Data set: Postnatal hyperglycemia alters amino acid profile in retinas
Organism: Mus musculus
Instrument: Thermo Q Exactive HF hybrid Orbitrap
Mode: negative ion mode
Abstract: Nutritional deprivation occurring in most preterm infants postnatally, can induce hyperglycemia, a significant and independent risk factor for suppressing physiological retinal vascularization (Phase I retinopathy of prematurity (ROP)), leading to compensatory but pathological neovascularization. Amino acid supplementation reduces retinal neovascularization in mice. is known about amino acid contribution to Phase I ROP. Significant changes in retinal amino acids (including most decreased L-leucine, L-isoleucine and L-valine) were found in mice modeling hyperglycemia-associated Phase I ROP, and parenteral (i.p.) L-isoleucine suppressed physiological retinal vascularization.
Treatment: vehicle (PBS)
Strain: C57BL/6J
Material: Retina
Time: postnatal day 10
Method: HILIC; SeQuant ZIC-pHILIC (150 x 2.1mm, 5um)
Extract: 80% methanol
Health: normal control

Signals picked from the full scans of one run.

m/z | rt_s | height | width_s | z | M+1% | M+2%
163.0615 | 472 | 5.0e4 | 23 | - | - | -
91.0288 | 472 | 4.6e4 | 26 | - | - | -
159.0665 | 472 | 2.1e4 | 11 | - | - | -
284.0358 | 472 | 1.4e4 | 10 | - | - | -
156.9538 | 472 | 1.2e4 | 15 | - | - | -
188.9043 | 473 | 5.4e4 | 13 | - | - | -
316.7384 | 473 | 4.1e4 | 13 | - | - | -
94.9623 | 473 | 3.9e4 | 8 | - | - | -
96.9836 | 473 | 2.8e4 | 153 | - | - | -
224.8027 | 473 | 2.8e4 | 14 | - | - | -
206.8364 | 473 | 2.4e4 | 13 | - | - | -
318.7367 | 473 | 1.9e4 | 13 | - | - | -
130.0587 | 473 | 1.5e4 | 17 | - | - | -
208.8346 | 473 | 1.2e4 | 13 | - | - | -
192.0325 | 475 | 1.0e5 | 17 | 1 | 9 | -
217.8350 | 475 | 8.3e4 | 16 | - | - | -
126.0184 | 475 | 7.0e4 | 15 | - | - | -
199.0714 | 475 | 3.6e4 | 15 | - | - | -
414.1263 | 475 | 1.2e4 | 16 | - | - | -
317.9948 | 476 | 1.7e4 | 17 | - | - | -
233.0205 | 476 | 1.3e4 | 14 | - | - | -
168.0403 | 476 | 1.3e4 | 12 | - | - | -
320.1610 | 478 | 3.6e4 | 13 | - | - | -
244.0310 | 478 | 3.0e4 | 20 | - | - | -
94.9965 | 478 | 2.9e4 | 16 | - | - | -
231.0227 | 478 | 2.6e4 | 13 | - | - | -
300.8696 | 478 | 2.1e4 | 15 | - | - | -
146.0135 | 478 | 1.9e4 | 11 | - | - | -
168.0266 | 478 | 1.9e4 | 15 | - | - | -
146.0773 | 478 | 1.7e4 | 13 | - | - | -
89.0083 | 478 | 1.4e4 | 13 | - | - | -
176.0012 | 480 | 9.5e4 | 14 | 1 | 6 | -
272.0182 | 480 | 1.9e4 | 65 | - | - | -
203.0306 | 480 | 1.8e4 | 17 | - | - | -
399.9857 | 480 | 1.6e4 | 22 | - | - | -
294.0003 | 480 | 1.6e4 | 23 | - | - | -
337.0438 | 480 | 1.3e4 | 13 | - | - | -
185.1107 | 480 | 1.2e4 | 108 | - | - | -
116.0340 | 481 | 9.0e4 | 15 | - | - | -
320.0105 | 481 | 8.1e4 | 15 | - | - | -
328.0222 | 481 | 6.9e4 | 20 | 1 | 13 | 13
180.0083 | 481 | 6.0e4 | 14 | - | - | -
323.0073 | 481 | 2.4e4 | 18 | - | - | -
91.0388 | 481 | 2.2e4 | 13 | - | - | -
104.0340 | 481 | 1.6e4 | 18 | - | - | -
173.0556 | 481 | 1.5e4 | 19 | - | - | -
286.0861 | 481 | 1.3e4 | 12 | - | - | -
84.0442 | 481 | 1.3e4 | 18 | - | - | -
436.0895 | 481 | 1.2e4 | 16 | - | - | -
98.0235 | 483 | 8.8e4 | 16 | - | - | -
188.0352 | 483 | 6.5e4 | 19 | - | - | -
203.0666 | 483 | 6.0e4 | 15 | 1 | 9 | -
374.1150 | 483 | 5.9e4 | 14 | 1 | 16 | -
319.0761 | 483 | 3.6e4 | 17 | - | - | -
100.0391 | 483 | 3.3e4 | 20 | - | - | -
145.0508 | 483 | 3.2e4 | 10 | - | - | -
232.0253 | 483 | 3.1e4 | 23 | - | - | -
203.0286 | 483 | 3.1e4 | 15 | - | - | -
146.0124 | 483 | 2.4e4 | 15 | - | - | -
194.0491 | 483 | 2.1e4 | 20 | - | - | -
159.0763 | 483 | 1.8e4 | 22 | - | - | -
162.0759 | 483 | 1.7e4 | 15 | - | - | -
288.0598 | 483 | 1.7e4 | 17 | - | - | -
372.1171 | 483 | 1.5e4 | 11 | - | - | -
171.0665 | 483 | 1.3e4 | 12 | - | - | -
254.0074 | 483 | 1.2e4 | 14 | - | - | -
287.0645 | 483 | 1.1e4 | 20 | - | - | -
156.0521 | 484 | 6.1e4 | 16 | - | - | -
407.1719 | 484 | 5.7e4 | 14 | - | - | -
414.1698 | 484 | 3.2e4 | 18 | 1 | 20 | -
396.0970 | 484 | 2.8e4 | 17 | - | - | -
146.0762 | 484 | 2.3e4 | 15 | - | - | -
140.0704 | 484 | 2.0e4 | 66 | - | - | -
93.0446 | 486 | 4.1e4 | 16 | - | - | -
352.1332 | 486 | 2.4e4 | 13 | - | - | -
655.2264 | 486 | 1.5e4 | 14 | 1 | 38 | -
238.0390 | 486 | 1.5e4 | 20 | - | - | -
149.0396 | 486 | 1.4e4 | 14 | - | - | -
189.0875 | 486 | 1.3e4 | 11 | - | - | -
125.9895 | 486 | 1.3e4 | 14 | - | - | -
116.0493 | 487 | 5.8e4 | 15 | - | - | -
153.0530 | 487 | 5.5e4 | 17 | - | - | -
149.0421 | 487 | 2.6e4 | 16 | - | - | -
258.9205 | 487 | 1.9e4 | 112 | - | - | -
184.0604 | 487 | 1.6e4 | 43 | - | - | -
146.9721 | 487 | 1.4e4 | 16 | - | - | -
377.0474 | 488 | 8.0e4 | 17 | - | - | -
298.9560 | 488 | 7.6e4 | 15 | - | - | -
338.0725 | 488 | 2.4e4 | 12 | - | - | -
204.0789 | 488 | 2.4e4 | 17 | - | - | -
325.0900 | 488 | 2.3e4 | 18 | - | - | -
380.1290 | 488 | 2.2e4 | 14 | - | - | -
351.0626 | 488 | 2.2e4 | 12 | - | - | -
209.9681 | 488 | 1.9e4 | 14 | - | - | -
408.1753 | 488 | 1.4e4 | 12 | - | - | -
229.0709 | 488 | 1.2e4 | 97 | - | - | -
340.0702 | 489 | 4.3e4 | 13 | 1 | 15 | -
451.1359 | 489 | 3.9e4 | 17 | 1 | 26 | -
259.1293 | 489 | 2.3e4 | 18 | - | - | -
293.1139 | 489 | 2.0e4 | 15 | - | - | -
241.0377 | 489 | 1.5e4 | 21 | - | - | -
346.0843 | 489 | 1.4e4 | 13 | - | - | -
376.9334 | 489 | 1.2e4 | 14 | - | - | -
265.0565 | 491 | 1.1e5 | 25 | 1 | 14 | -
317.0177 | 491 | 3.7e4 | 10 | - | - | -
174.0158 | 491 | 1.7e4 | 14 | - | - | -
309.0464 | 491 | 1.7e4 | 27 | - | - | -
358.9869 | 491 | 1.6e4 | 9 | - | - | -
142.0649 | 491 | 1.5e4 | 20 | - | - | -
473.1177 | 491 | 1.4e4 | 21 | - | - | -
322.0596 | 491 | 1.3e4 | 15 | - | - | -
323.0408 | 491 | 1.2e4 | 23 | - | - | -
91.0388 | 492 | 1.9e4 | 36 | - | - | -
134.8635 | 492 | 1.2e4 | 55 | - | - | -
179.0121 | 492 | 1.2e4 | 16 | - | - | -
299.0699 | 492 | 1.2e4 | 23 | - | - | -
331.0283 | 493 | 4.5e4 | 27 | 1 | 16 | -
371.0208 | 495 | 1.6e4 | 18 | - | - | -
136.0391 | 496 | 1.2e4 | 19 | - | - | -
276.9796 | 497 | 1.9e4 | 12 | - | - | -
214.8321 | 497 | 1.4e4 | 44 | - | - | -
127.0752 | 497 | 1.3e4 | 22 | - | - | -
199.0367 | 499 | 1.0e5 | 17 | - | - | -
171.0651 | 499 | 8.9e4 | 16 | 1 | 11 | -
174.9537 | 499 | 7.8e4 | 64 | - | - | -
145.0507 | 499 | 4.3e4 | 11 | - | - | -
177.0329 | 499 | 2.6e4 | 29 | - | - | -
143.0062 | 499 | 1.9e4 | 13 | - | - | -
155.9457 | 499 | 1.6e4 | 64 | - | - | -
141.0381 | 499 | 1.5e4 | 10 | - | - | -
114.9350 | 500 | 9.0e4 | 12 | - | - | -
243.1455 | 500 | 2.8e4 | 17 | - | - | -
132.8666 | 500 | 2.1e4 | 63 | - | - | -
164.9882 | 500 | 1.6e4 | 12 | - | - | -
326.0601 | 502 | 1.9e4 | 17 | - | - | -
75.0075 | 503 | 9.6e4 | 18 | - | - | -
110.0347 | 503 | 7.7e4 | 20 | - | - | -
121.0507 | 503 | 2.7e4 | 17 | - | - | -
148.0503 | 503 | 2.4e4 | 21 | - | - | -
113.0344 | 503 | 1.9e4 | 18 | - | - | -
174.9610 | 503 | 1.7e4 | 64 | - | - | -
91.0055 | 503 | 1.3e4 | 24 | - | - | -
157.0243 | 504 | 5.9e4 | 15 | - | - | -
304.0521 | 504 | 2.8e4 | 15 | - | - | -
107.9328 | 506 | 7.0e4 | 221 | - | - | -
264.0596 | 506 | 3.7e4 | 17 | 1 | 12 | -
370.0238 | 506 | 1.7e4 | 12 | - | - | -
393.0906 | 506 | 1.3e4 | 17 | - | - | -
312.0107 | 506 | 1.2e4 | 58 | - | - | -
94.9628 | 507 | 4.1e4 | 25 | - | - | -
222.0975 | 507 | 3.0e4 | 20 | - | - | -
276.9311 | 507 | 2.2e4 | 116 | - | - | -
310.0352 | 507 | 1.9e4 | 18 | - | - | -
358.8799 | 507 | 1.1e4 | 59 | - | - | -
194.9388 | 509 | 7.5e4 | 67 | - | - | -
187.0965 | 509 | 5.5e4 | 15 | 1 | 9 | -
134.0269 | 509 | 4.9e4 | 13 | - | - | -
185.0921 | 509 | 1.4e4 | 13 | - | - | -
195.0435 | 510 | 2.2e4 | 17 | - | - | -
203.8335 | 510 | 1.7e4 | 51 | - | - | -
300.9036 | 510 | 1.6e4 | 51 | - | - | -
210.0763 | 511 | 8.0e4 | 17 | 1 | 13 | -
153.0293 | 511 | 4.1e4 | 17 | - | - | -
206.0459 | 511 | 2.7e4 | 65 | - | - | -
145.0507 | 511 | 2.1e4 | 10 | - | - | -
133.0507 | 511 | 1.7e4 | 18 | - | - | -
327.0441 | 511 | 1.4e4 | 15 | - | - | -
223.0272 | 513 | 2.5e4 | 14 | - | - | -
185.0421 | 513 | 2.5e4 | 13 | - | - | -
140.9769 | 513 | 2.0e4 | 63 | - | - | -
305.0362 | 513 | 1.5e4 | 15 | - | - | -
306.0574 | 513 | 1.3e4 | 15 | - | - | -
784.1502 | 513 | 1.2e4 | 14 | 1 | 34 | -
159.0287 | 514 | 3.2e4 | 17 | - | - | -
250.9859 | 514 | 1.2e4 | 36 | - | - | -
265.0437 | 516 | 3.6e4 | 17 | - | - | -
272.9435 | 516 | 1.3e4 | 45 | - | - | -
173.0557 | 517 | 6.5e4 | 14 | - | - | -
334.8958 | 517 | 1.8e4 | 39 | - | - | -
133.0143 | 517 | 1.7e4 | 9 | - | - | -
262.9069 | 517 | 1.4e4 | 36 | - | - | -
435.0888 | 517 | 1.3e4 | 13 | - | - | -
85.0283 | 518 | 8.5e4 | 33 | - | - | -
212.0157 | 518 | 7.0e4 | 18 | - | - | -
222.9141 | 518 | 1.9e4 | 50 | - | - | -
317.9803 | 518 | 1.8e4 | 19 | - | - | -
383.0464 | 520 | 6.4e4 | 19 | 1 | 14 | -
294.9928 | 520 | 4.5e4 | 18 | - | - | -
234.0237 | 520 | 1.9e4 | 18 | - | - | -
345.0224 | 520 | 1.4e4 | 16 | - | - | -
293.9966 | 520 | 1.3e4 | 19 | - | - | -
89.0383 | 520 | 1.2e4 | 69 | - | - | -
122.9663 | 521 | 7.7e4 | 66 | - | - | -
277.9879 | 521 | 2.3e4 | 19 | - | - | -
252.0085 | 521 | 1.9e4 | 18 | - | - | -
365.0356 | 521 | 1.9e4 | 36 | - | - | -
146.0810 | 522 | 7.7e4 | 19 | - | - | -
310.9015 | 522 | 2.7e4 | 44 | - | - | -
174.9767 | 522 | 2.3e4 | 14 | - | - | -
145.0508 | 522 | 2.2e4 | 11 | - | - | -
133.0143 | 522 | 2.1e4 | 7 | - | - | -
233.0296 | 522 | 1.5e4 | 18 | - | - | -
320.8949 | 522 | 1.2e4 | 60 | - | - | -
190.9703 | 524 | 2.0e4 | 14 | - | - | -
364.9844 | 524 | 1.8e4 | 16 | - | - | -
213.0008 | 524 | 1.7e4 | 15 | - | - | -
128.9912 | 524 | 1.2e4 | 15 | - | - | -
206.9490 | 525 | 2.1e4 | 59 | - | - | -
91.0387 | 525 | 1.7e4 | 7 | - | - | -
134.9719 | 527 | 7.0e4 | 59 | - | - | -
184.9669 | 527 | 6.5e4 | 65 | - | - | -
156.9539 | 527 | 3.6e4 | 55 | - | - | -
204.9123 | 527 | 2.2e4 | 58 | - | - | -
234.9208 | 527 | 1.2e4 | 67 | - | - | -
228.9311 | 528 | 1.1e5 | 52 | - | - | -
94.9960 | 528 | 4.1e4 | 47 | - | - | -
294.9030 | 528 | 3.1e4 | 47 | - | - | -
156.9418 | 528 | 3.1e4 | 52 | - | - | -
234.9316 | 528 | 3.1e4 | 56 | - | - | -
145.0508 | 528 | 2.4e4 | 4 | - | - | -
233.9235 | 528 | 1.6e4 | 59 | - | - | -
154.0861 | 528 | 1.4e4 | 65 | - | - | -
268.9239 | 528 | 1.3e4 | 45 | - | - | -
328.9633 | 528 | 1.2e4 | 40 | - | - | -
300.0390 | 529 | 5.0e4 | 22 | - | - | -
179.0339 | 529 | 3.1e4 | 18 | - | - | -
233.0772 | 529 | 2.8e4 | 16 | - | - | -
298.9130 | 529 | 2.4e4 | 63 | - | - | -
250.0360 | 529 | 2.2e4 | 62 | - | - | -
143.0450 | 529 | 1.3e4 | 16 | - | - | -
128.0704 | 531 | 5.5e4 | 16 | 1 | 8 | -
93.0177 | 531 | 3.5e4 | 20 | - | - | -
208.9337 | 531 | 2.1e4 | 79 | - | - | -
200.9438 | 531 | 1.2e4 | 18 | - | - | -
244.9051 | 531 | 1.2e4 | 55 | - | - | -
240.0541 | 532 | 1.3e4 | 18 | - | - | -
152.0011 | 533 | 3.2e4 | 14 | - | - | -
272.9212 | 533 | 1.3e4 | 52 | - | - | -
194.9901 | 533 | 1.2e4 | 61 | - | - | -
166.9563 | 535 | 5.9e4 | 67 | - | - | -
156.0630 | 535 | 2.7e4 | 15 | - | - | -
308.0982 | 535 | 2.3e4 | 18 | - | - | -
116.0927 | 535 | 2.0e4 | 14 | - | - | -
262.0281 | 535 | 1.7e4 | 11 | - | - | -
296.0502 | 535 | 1.4e4 | 18 | - | - | -
200.0531 | 535 | 1.4e4 | 14 | - | - | -
259.1295 | 535 | 1.3e4 | 30 | - | - | -
255.1320 | 535 | 1.2e4 | 11 | - | - | -
290.0364 | 536 | 4.4e4 | 16 | - | - | -
94.9624 | 537 | 4.0e4 | 18 | - | - | -
198.9794 | 537 | 2.5e4 | 14 | - | - | -
212.0588 | 537 | 1.6e4 | 15 | - | - | -
122.9745 | 537 | 1.5e4 | 87 | - | - | -
371.0826 | 539 | 3.0e4 | 15 | - | - | -
116.0935 | 540 | 2.1e4 | 8 | - | - | -
121.0809 | 540 | 2.0e4 | 16 | - | - | -
410.0302 | 542 | 3.7e4 | 19 | 1 | 12 | -
565.1761 | 542 | 2.2e4 | 13 | 1 | 28 | -
283.0810 | 542 | 2.0e4 | 12 | - | - | -
344.0583 | 543 | 8.7e4 | 20 | 1 | 13 | -
366.0662 | 543 | 5.0e4 | 18 | 1 | 15 | -
119.0337 | 543 | 3.5e4 | 13 | - | - | -
587.1579 | 543 | 1.7e4 | 13 | - | - | -
450.0227 | 543 | 1.6e4 | 19 | - | - | -
105.0181 | 544 | 6.2e4 | 14 | 1 | 8 | -
345.0795 | 544 | 2.0e4 | 21 | - | - | -
93.0177 | 546 | 3.5e4 | 7 | - | - | -
131.0450 | 546 | 2.0e4 | 15 | - | - | -
186.0775 | 546 | 1.9e4 | 18 | - | - | -
122.0347 | 546 | 1.4e4 | 19 | - | - | -
145.0606 | 546 | 1.3e4 | 18 | - | - | -
232.0642 | 547 | 1.6e4 | 13 | - | - | -
341.0720 | 547 | 1.5e4 | 14 | - | - | -
388.0486 | 547 | 1.4e4 | 18 | - | - | -
212.0226 | 548 | 5.0e4 | 14 | - | - | -
145.0508 | 548 | 3.1e4 | 15 | - | - | -
225.0543 | 548 | 1.8e4 | 47 | - | - | -
91.0385 | 548 | 1.8e4 | 10 | - | - | -
277.0858 | 550 | 3.9e4 | 14 | - | - | -
325.9843 | 550 | 1.6e4 | 12 | - | - | -
245.0425 | 550 | 1.5e4 | 14 | - | - | -
236.0041 | 551 | 1.0e5 | 18 | 1 | 7 | -
146.9647 | 551 | 7.4e4 | 26 | - | - | -
260.0123 | 551 | 2.6e4 | 12 | - | - | -
154.0473 | 551 | 2.3e4 | 15 | - | - | -
251.1006 | 551 | 1.8e4 | 10 | - | - | -
114.0331 | 551 | 1.8e4 | 14 | - | - | -
253.0307 | 551 | 1.7e4 | 33 | - | - | -
210.0431 | 551 | 1.6e4 | 11 | - | - | -
288.0208 | 552 | 3.0e4 | 14 | - | - | -
114.9329 | 552 | 2.3e4 | 36 | - | - | -
222.0434 | 552 | 2.3e4 | 18 | - | - | -
259.0041 | 552 | 1.7e4 | 11 | - | - | -
238.0301 | 552 | 1.7e4 | 12 | - | - | -
91.0054 | 552 | 1.4e4 | 25 | - | - | -
198.0373 | 552 | 1.1e4 | 15 | - | - | -
96.9762 | 554 | 1.0e5 | 15 | - | - | -
195.9048 | 554 | 4.5e4 | 27 | - | - | -
94.9963 | 554 | 3.7e4 | 9 | - | - | -
143.9144 | 554 | 3.4e4 | 22 | - | - | -
290.9445 | 554 | 2.7e4 | 14 | - | - | -
131.0350 | 554 | 2.0e4 | 12 | - | - | -
192.9103 | 554 | 1.7e4 | 26 | - | - | -
306.0825 | 554 | 1.6e4 | 14 | - | - | -
242.0792 | 554 | 1.3e4 | 11 | - | - | -
119.0652 | 554 | 1.3e4 | 15 | - | - | -
117.9274 | 555 | 6.5e4 | 33 | - | - | -
177.0394 | 555 | 2.5e4 | 26 | - | - | -
348.0048 | 555 | 2.0e4 | 14 | - | - | -
118.9256 | 555 | 1.5e4 | 33 | - | - | -
317.1111 | 555 | 1.3e4 | 11 | - | - | -
100.9324 | 555 | 1.3e4 | 23 | - | - | -
339.0933 | 555 | 1.3e4 | 8 | - | - | -
189.0394 | 557 | 6.1e4 | 14 | - | - | -
308.0123 | 557 | 5.7e4 | 26 | - | - | -
272.8827 | 557 | 3.3e4 | 28 | - | - | -
114.0765 | 557 | 1.9e4 | 13 | - | - | -
308.9551 | 557 | 1.6e4 | 19 | - | - | -
203.0914 | 557 | 1.2e4 | 14 | - | - | -
406.9018 | 558 | 1.3e4 | 23 | - | - | -
216.0981 | 558 | 1.2e4 | 18 | - | - | -
187.1077 | 559 | 7.6e4 | 14 | 1 | 11 | -
236.0041 | 559 | 5.9e4 | 39 | - | - | -
427.0856 | 559 | 2.8e4 | 22 | 1 | 31 | -
276.0539 | 559 | 1.8e4 | 25 | - | - | -
283.0678 | 559 | 1.2e4 | 14 | - | - | -
226.0382 | 561 | 1.5e4 | 29 | - | - | -
218.0216 | 561 | 1.4e4 | 23 | - | - | -
167.0120 | 562 | 5.8e4 | 12 | - | - | -
180.0227 | 562 | 5.7e4 | 6 | - | - | -
406.1071 | 562 | 3.0e4 | 18 | - | - | -
371.1091 | 562 | 1.9e4 | 22 | - | - | -
360.1044 | 562 | 1.2e4 | 14 | - | - | -
170.9958 | 563 | 5.1e4 | 116 | - | - | -
382.1205 | 563 | 3.4e4 | 20 | - | - | -
336.8979 | 563 | 2.7e4 | 108 | 1 | 28 | -
342.0424 | 563 | 2.1e4 | 12 | - | - | -
608.1600 | 563 | 1.9e4 | 16 | - | - | -
358.0028 | 563 | 1.5e4 | 25 | - | - | -
124.0061 | 563 | 1.3e4 | 23 | - | - | -
151.0599 | 565 | 8.4e4 | 16 | - | - | -
163.0389 | 565 | 6.5e4 | 14 | - | - | -
132.0290 | 565 | 6.3e4 | 12 | - | - | -
432.0084 | 565 | 2.7e4 | 15 | - | - | -
300.0249 | 565 | 2.2e4 | 20 | - | - | -
175.0713 | 565 | 1.8e4 | 41 | - | - | -
371.1331 | 565 | 1.7e4 | 11 | - | - | -
184.0603 | 565 | 1.5e4 | 33 | - | - | -
190.1397 | 565 | 1.3e4 | 18 | - | - | -
278.0430 | 565 | 1.2e4 | 11 | - | - | -
212.0749 | 566 | 9.7e4 | 23 | - | - | -
189.0894 | 566 | 8.6e4 | 16 | - | - | -
586.1782 | 566 | 8.3e4 | 14 | 1 | 32 | -
391.1541 | 566 | 7.2e4 | 16 | 1 | 16 | -
206.0297 | 566 | 6.3e4 | 49 | - | - | -
371.1672 | 566 | 5.1e4 | 11 | - | - | -
246.1088 | 566 | 5.1e4 | 18 | - | - | -
119.0490 | 566 | 3.0e4 | 15 | - | - | -
355.0305 | 566 | 2.5e4 | 14 | - | - | -
594.2104 | 566 | 1.9e4 | 14 | - | - | -
789.2341 | 566 | 1.7e4 | 12 | 1 | 43 | -
175.0600 | 566 | 1.7e4 | 27 | - | - | -
399.0957 | 568 | 4.0e4 | 15 | - | - | -
596.2053 | 568 | 3.9e4 | 12 | 1 | 28 | -
94.9624 | 568 | 3.9e4 | 33 | - | - | -
279.9914 | 568 | 3.8e4 | 15 | - | - | -
403.1764 | 568 | 2.9e4 | 11 | - | - | -
205.0820 | 568 | 2.4e4 | 18 | - | - | -
403.5551 | 568 | 2.3e4 | 14 | - | - | -
364.1099 | 568 | 2.0e4 | 20 | - | - | -
275.0710 | 568 | 1.9e4 | 15 | - | - | -
409.1229 | 568 | 1.4e4 | 15 | - | - | -
222.8795 | 568 | 1.3e4 | 18 | - | - | -
364.0586 | 569 | 5.6e4 | 16 | - | - | -
239.0029 | 569 | 4.7e4 | 13 | - | - | -
316.9803 | 569 | 2.9e4 | 12 | - | - | -
181.0628 | 569 | 2.0e4 | 18 | - | - | -
243.0615 | 569 | 1.9e4 | 14 | - | - | -
173.0807 | 569 | 1.8e4 | 14 | - | - | -
220.0066 | 570 | 1.1e5 | 11 | - | - | -
338.0853 | 570 | 6.5e4 | 11 | 1 | 14 | -
415.1311 | 570 | 4.9e4 | 18 | - | - | -
305.0443 | 570 | 4.1e4 | 34 | - | - | -
252.0678 | 570 | 2.5e4 | 25 | - | - | -
236.0234 | 570 | 2.0e4 | 22 | - | - | -
392.1460 | 570 | 1.9e4 | 16 | - | - | -
333.9945 | 570 | 1.9e4 | 10 | - | - | -
196.0733 | 570 | 1.3e4 | 11 | - | - | -
334.9910 | 572 | 5.2e4 | 13 | 1 | 14 | -
293.0485 | 573 | 5.3e4 | 11 | - | - | -
290.0877 | 573 | 4.0e4 | 17 | - | - | -
93.0177 | 573 | 3.7e4 | 43 | - | - | -
157.0106 | 573 | 2.3e4 | 12 | - | - | -
544.2275 | 573 | 2.2e4 | 9 | 1 | 33 | -
245.1137 | 573 | 1.7e4 | 15 | - | - | -
326.0723 | 573 | 1.7e4 | 16 | - | - | -
241.0935 | 573 | 1.7e4 | 19 | - | - | -
171.0764 | 573 | 1.6e4 | 22 | - | - | -
522.2454 | 573 | 1.3e4 | 11 | - | - | -
85.0112 | 573 | 1.2e4 | 119 | - | - | -
